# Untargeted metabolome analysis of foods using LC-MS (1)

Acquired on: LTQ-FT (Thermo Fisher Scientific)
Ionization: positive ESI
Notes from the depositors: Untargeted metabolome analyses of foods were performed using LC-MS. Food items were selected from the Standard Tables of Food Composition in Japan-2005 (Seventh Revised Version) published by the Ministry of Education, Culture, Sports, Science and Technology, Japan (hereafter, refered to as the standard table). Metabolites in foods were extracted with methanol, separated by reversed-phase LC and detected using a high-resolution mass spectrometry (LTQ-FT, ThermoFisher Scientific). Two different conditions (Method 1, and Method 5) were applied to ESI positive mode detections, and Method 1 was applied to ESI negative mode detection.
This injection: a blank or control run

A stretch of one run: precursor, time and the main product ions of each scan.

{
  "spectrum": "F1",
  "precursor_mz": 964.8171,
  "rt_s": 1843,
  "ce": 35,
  "msms": {"539.831": 23, "916.226": 100}
}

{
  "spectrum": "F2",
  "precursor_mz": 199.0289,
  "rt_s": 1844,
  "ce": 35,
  "msms": {"68.954": 3, "72.020": 3, "76.935": 2, "78.948": 4, "82.966": 12, "83.947": 4, "86.896": 2, "92.954": 7, "95.029": 6, "97.032": 13, "97.965": 7, "100.993": 2, "106.958": 12, "108.033": 4, "111.038": 23, "113.989": 5, "120.994": 11, "122.079": 4, "123.968": 2, "126.010": 4, "128.012": 6, "139.103": 8, "157.947": 100, "163.001": 4, "171.067": 3, "178.045": 11, "180.106": 7, "181.018": 12}
}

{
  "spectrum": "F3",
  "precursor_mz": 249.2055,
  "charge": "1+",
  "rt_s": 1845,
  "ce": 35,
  "msms": {"74.893": 2, "100.963": 9, "107.048": 7, "114.863": 14, "116.923": 5, "173.004": 100, "175.097": 11, "193.203": 3, "220.984": 3, "230.977": 12}
}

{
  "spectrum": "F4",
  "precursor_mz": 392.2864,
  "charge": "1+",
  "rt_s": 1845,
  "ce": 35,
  "msms": {"148.929": 100, "149.978": 70, "166.979": 53, "261.806": 11, "278.862": 34, "279.982": 72, "292.180": 36, "311.697": 5, "334.123": 13, "346.716": 10, "365.444": 9}
}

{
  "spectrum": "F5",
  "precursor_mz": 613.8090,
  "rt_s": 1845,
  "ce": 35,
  "msms": {"196.956": 56, "578.504": 17, "595.340": 100, "603.478": 80}
}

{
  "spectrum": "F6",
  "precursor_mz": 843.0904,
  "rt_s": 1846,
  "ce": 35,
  "msms": {"435.840": 41, "445.209": 100, "801.565": 84, "813.663": 14, "825.051": 40}
}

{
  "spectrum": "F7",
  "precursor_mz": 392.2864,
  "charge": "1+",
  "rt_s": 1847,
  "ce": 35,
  "msms": {"148.992": 83, "149.949": 100, "166.814": 60, "278.957": 26, "280.059": 51, "282.334": 11, "295.004": 7, "296.137": 5, "325.318": 3, "350.994": 16, "373.713": 2}
}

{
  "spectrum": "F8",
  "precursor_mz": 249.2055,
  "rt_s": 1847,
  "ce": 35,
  "msms": {"114.938": 14, "116.842": 9, "173.036": 100, "175.035": 16, "190.993": 2, "208.150": 1, "208.971": 3, "221.270": 3, "231.021": 15}
}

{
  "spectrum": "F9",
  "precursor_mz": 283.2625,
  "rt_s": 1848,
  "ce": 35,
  "msms": {"86.947": 1, "89.015": 3, "95.013": 5, "109.038": 6, "111.006": 1, "120.950": 4, "123.044": 2, "133.015": 2, "134.969": 4, "139.112": 3, "149.010": 2, "155.018": 5, "163.167": 3, "171.110": 1, "181.140": 1, "192.863": 2, "195.019": 2, "199.061": 6, "204.949": 2, "207.220": 2, "213.213": 4, "225.137": 7, "239.168": 1, "241.292": 16, "242.127": 7, "247.227": 31, "262.288": 3, "265.238": 100}
}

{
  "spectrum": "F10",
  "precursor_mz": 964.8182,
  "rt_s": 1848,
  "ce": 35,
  "msms": {"784.945": 87, "902.524": 100, "946.778": 77}
}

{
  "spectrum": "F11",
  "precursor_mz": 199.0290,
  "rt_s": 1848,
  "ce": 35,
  "msms": {"69.052": 6, "81.019": 8, "84.105": 4, "85.965": 5, "92.955": 8, "94.995": 5, "96.059": 3, "97.013": 21, "98.101": 4, "99.955": 6, "107.087": 8, "111.110": 19, "113.990": 3, "121.042": 7, "123.033": 4, "125.002": 7, "126.154": 3, "128.027": 8, "139.010": 3, "142.063": 3, "156.168": 7, "157.044": 5, "157.941": 100, "163.133": 19, "175.806": 5, "178.072": 9, "181.038": 32, "182.054": 2}
}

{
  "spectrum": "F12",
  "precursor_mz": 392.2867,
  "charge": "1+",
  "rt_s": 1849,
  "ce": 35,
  "msms": {"114.023": 9, "148.924": 100, "149.981": 50, "167.083": 29, "192.881": 2, "261.033": 9, "262.137": 2, "278.941": 15, "280.023": 53, "346.367": 8, "351.110": 6, "372.017": 3, "375.388": 5, "377.119": 5}
}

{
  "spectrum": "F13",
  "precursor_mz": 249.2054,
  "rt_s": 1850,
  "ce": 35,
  "msms": {"101.033": 6, "114.151": 4, "114.913": 25, "132.960": 5, "172.932": 100, "174.826": 29, "202.933": 2, "207.829": 3, "231.081": 9}
}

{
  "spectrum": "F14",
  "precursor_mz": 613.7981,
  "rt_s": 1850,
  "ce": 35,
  "msms": {"572.561": 70, "595.203": 100}
}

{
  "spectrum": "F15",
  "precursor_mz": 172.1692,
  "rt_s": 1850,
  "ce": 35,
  "msms": {"87.069": 2, "89.959": 3, "101.955": 1, "126.111": 1, "129.945": 2, "130.904": 100, "154.028": 28, "154.937": 5}
}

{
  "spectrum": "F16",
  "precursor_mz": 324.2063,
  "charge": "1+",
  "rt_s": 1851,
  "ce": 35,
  "msms": {"212.097": 3, "268.188": 100}
}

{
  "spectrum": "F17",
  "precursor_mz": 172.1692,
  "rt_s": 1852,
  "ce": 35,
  "msms": {"88.936": 5, "89.987": 1, "112.864": 4, "114.040": 2, "115.905": 4, "126.116": 4, "126.842": 5, "127.887": 4, "130.841": 100, "135.983": 5, "144.039": 6, "154.065": 32, "154.868": 9}
}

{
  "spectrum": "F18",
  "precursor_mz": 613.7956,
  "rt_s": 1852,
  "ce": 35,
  "msms": {"426.422": 76, "522.659": 100, "549.739": 45, "567.933": 18, "577.035": 47}
}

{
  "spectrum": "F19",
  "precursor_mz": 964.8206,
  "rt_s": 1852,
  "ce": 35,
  "msms": {"500.185": 100, "772.811": 66, "936.855": 79}
}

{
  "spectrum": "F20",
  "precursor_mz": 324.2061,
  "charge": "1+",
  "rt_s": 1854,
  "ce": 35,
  "msms": {"212.077": 3, "268.207": 100}
}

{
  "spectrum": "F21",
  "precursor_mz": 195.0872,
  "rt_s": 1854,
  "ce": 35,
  "msms": {"88.966": 8, "133.025": 7, "137.944": 100, "138.919": 3, "151.083": 5, "153.847": 6, "163.018": 2, "177.020": 4}
}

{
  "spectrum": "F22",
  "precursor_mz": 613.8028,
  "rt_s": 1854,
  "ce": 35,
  "msms": {"181.941": 38, "356.193": 28, "358.070": 20, "359.130": 51, "558.011": 15, "567.918": 35, "570.253": 50, "574.310": 50, "598.963": 100, "603.756": 15}
}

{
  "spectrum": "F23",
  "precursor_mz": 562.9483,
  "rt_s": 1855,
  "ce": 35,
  "msms": {"417.230": 21, "530.488": 100}
}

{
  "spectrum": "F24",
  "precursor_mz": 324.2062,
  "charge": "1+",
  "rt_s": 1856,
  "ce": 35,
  "msms": {"212.045": 3, "268.169": 100}
}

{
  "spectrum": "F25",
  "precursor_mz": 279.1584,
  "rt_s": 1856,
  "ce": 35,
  "msms": {"149.006": 20, "167.056": 9, "204.828": 100, "210.893": 2, "219.189": 1, "221.229": 2, "229.115": 3, "234.925": 1, "236.995": 1, "260.323": 3, "261.230": 15, "264.103": 2}
}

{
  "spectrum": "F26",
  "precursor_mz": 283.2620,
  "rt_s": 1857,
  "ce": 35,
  "msms": {"239.263": 52, "241.881": 93, "265.091": 100}
}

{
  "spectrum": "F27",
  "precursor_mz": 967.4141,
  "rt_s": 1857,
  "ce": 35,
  "msms": {"701.120": 100, "890.758": 53}
}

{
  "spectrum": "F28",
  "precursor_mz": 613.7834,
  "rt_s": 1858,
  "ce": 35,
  "msms": {"470.817": 100, "510.861": 76}
}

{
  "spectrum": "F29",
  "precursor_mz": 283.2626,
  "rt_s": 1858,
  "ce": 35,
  "msms": {"94.958": 2, "107.045": 4, "109.086": 15, "148.971": 6, "153.036": 4, "153.976": 1, "155.083": 3, "164.199": 7, "176.996": 10, "188.158": 2, "221.012": 3, "226.985": 5, "241.947": 12, "247.282": 20, "265.158": 100}
}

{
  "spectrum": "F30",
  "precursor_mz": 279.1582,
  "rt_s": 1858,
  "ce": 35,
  "msms": {"148.996": 17, "204.197": 9, "204.936": 100, "235.119": 3, "261.308": 6}
}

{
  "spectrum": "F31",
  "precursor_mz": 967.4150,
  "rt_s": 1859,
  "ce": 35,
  "msms": {"704.358": 100}
}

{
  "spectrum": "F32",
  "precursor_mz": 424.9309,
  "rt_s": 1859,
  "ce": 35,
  "msms": {"226.072": 40, "383.751": 27, "392.861": 16, "407.509": 100}
}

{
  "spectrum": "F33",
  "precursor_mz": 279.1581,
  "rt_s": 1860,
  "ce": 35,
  "msms": {"145.124": 1, "148.978": 19, "166.990": 4, "200.971": 1, "204.832": 100, "221.250": 2, "232.917": 2, "236.952": 1, "237.932": 2, "241.958": 1, "242.980": 3, "262.812": 1}
}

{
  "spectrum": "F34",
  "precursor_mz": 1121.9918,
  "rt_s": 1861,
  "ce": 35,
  "msms": {"462.177": 4, "482.815": 5, "642.372": 5, "646.211": 6, "666.214": 7, "678.393": 10, "726.266": 14, "777.986": 76, "878.053": 23, "879.125": 29, "880.216": 11, "890.209": 32, "890.886": 3, "990.066": 100, "991.044": 22}
}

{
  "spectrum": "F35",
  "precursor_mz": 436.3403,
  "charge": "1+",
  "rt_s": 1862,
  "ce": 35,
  "msms": {"256.959": 15, "258.793": 4, "278.974": 8, "391.033": 100, "394.734": 4, "421.116": 11}
}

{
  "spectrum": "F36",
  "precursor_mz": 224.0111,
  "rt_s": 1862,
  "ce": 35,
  "msms": {"166.148": 2, "174.829": 4, "177.199": 1, "178.103": 1, "181.810": 2, "182.974": 100, "203.993": 12, "207.139": 26, "208.209": 6, "209.823": 2}
}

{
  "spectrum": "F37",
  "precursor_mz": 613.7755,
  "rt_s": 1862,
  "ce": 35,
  "msms": {"476.943": 17, "560.307": 100, "573.720": 25}
}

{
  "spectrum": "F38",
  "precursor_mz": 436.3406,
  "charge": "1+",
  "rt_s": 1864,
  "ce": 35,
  "msms": {"149.185": 13, "278.969": 18, "336.958": 16, "390.895": 100}
}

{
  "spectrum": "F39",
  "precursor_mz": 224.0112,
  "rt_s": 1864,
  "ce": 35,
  "msms": {"96.911": 1, "178.173": 2, "179.223": 2, "182.942": 100, "196.057": 2, "202.921": 5, "206.098": 5, "207.063": 42, "208.031": 2}
}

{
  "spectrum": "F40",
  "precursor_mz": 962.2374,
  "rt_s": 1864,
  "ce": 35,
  "msms": {"508.217": 79, "546.460": 100}
}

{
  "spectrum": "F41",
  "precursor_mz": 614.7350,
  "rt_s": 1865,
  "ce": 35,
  "msms": {"568.043": 100, "606.832": 71}
}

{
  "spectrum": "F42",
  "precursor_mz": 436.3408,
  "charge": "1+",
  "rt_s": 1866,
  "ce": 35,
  "msms": {"252.762": 2, "286.860": 2, "343.068": 4, "344.034": 5, "360.895": 2, "391.155": 100, "407.472": 1, "414.816": 2}
}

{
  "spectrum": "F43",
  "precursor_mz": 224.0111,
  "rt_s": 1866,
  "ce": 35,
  "msms": {"113.906": 3, "135.116": 4, "179.970": 3, "182.911": 100, "188.025": 2, "192.861": 1, "196.141": 7, "200.863": 5, "206.090": 11, "207.170": 31, "221.886": 2}
}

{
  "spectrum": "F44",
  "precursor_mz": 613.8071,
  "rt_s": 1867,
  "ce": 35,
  "msms": {"356.413": 69, "357.244": 63, "523.519": 100, "568.064": 20}
}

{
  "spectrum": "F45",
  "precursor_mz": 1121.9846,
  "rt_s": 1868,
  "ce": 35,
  "msms": {"534.253": 3, "554.109": 5, "646.157": 3, "656.437": 7, "668.011": 2, "679.185": 3, "778.052": 17, "790.349": 5, "877.226": 4, "878.167": 38, "879.097": 6, "879.924": 3, "890.234": 19, "891.402": 6, "990.017": 100, "991.271": 10, "1090.392": 1}
}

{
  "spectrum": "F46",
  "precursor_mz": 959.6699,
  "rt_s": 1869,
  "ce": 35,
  "msms": {"615.507": 27, "915.362": 69, "932.558": 100}
}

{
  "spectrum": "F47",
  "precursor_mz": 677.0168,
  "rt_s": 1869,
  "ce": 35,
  "msms": {"630.762": 59, "631.403": 100, "634.015": 45, "636.104": 71, "641.442": 20, "658.147": 48}
}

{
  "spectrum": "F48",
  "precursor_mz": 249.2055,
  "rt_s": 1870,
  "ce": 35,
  "msms": {"117.034": 7, "132.828": 4, "160.942": 1, "172.937": 100, "192.948": 5, "202.948": 2, "208.950": 1, "221.029": 3, "230.744": 7}
}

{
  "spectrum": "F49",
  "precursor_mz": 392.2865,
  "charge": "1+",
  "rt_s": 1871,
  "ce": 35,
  "msms": {"149.010": 87, "150.100": 12, "166.943": 28, "168.011": 18, "261.747": 30, "279.327": 29, "280.008": 100, "350.904": 34}
}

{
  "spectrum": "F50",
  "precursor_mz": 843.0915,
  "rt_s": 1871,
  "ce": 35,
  "msms": {"652.755": 26, "799.528": 100, "817.744": 63, "825.389": 17, "828.826": 14, "834.046": 44, "841.145": 98}
}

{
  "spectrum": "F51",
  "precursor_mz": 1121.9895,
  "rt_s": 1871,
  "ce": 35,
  "msms": {"403.089": 2, "432.270": 3, "443.083": 3, "623.956": 2, "635.122": 2, "765.930": 2, "766.852": 4, "778.204": 4, "790.264": 13, "791.081": 2, "857.596": 2, "878.159": 5, "890.320": 64, "969.798": 7, "989.925": 100, "991.073": 28, "1008.063": 3, "1121.983": 35}
}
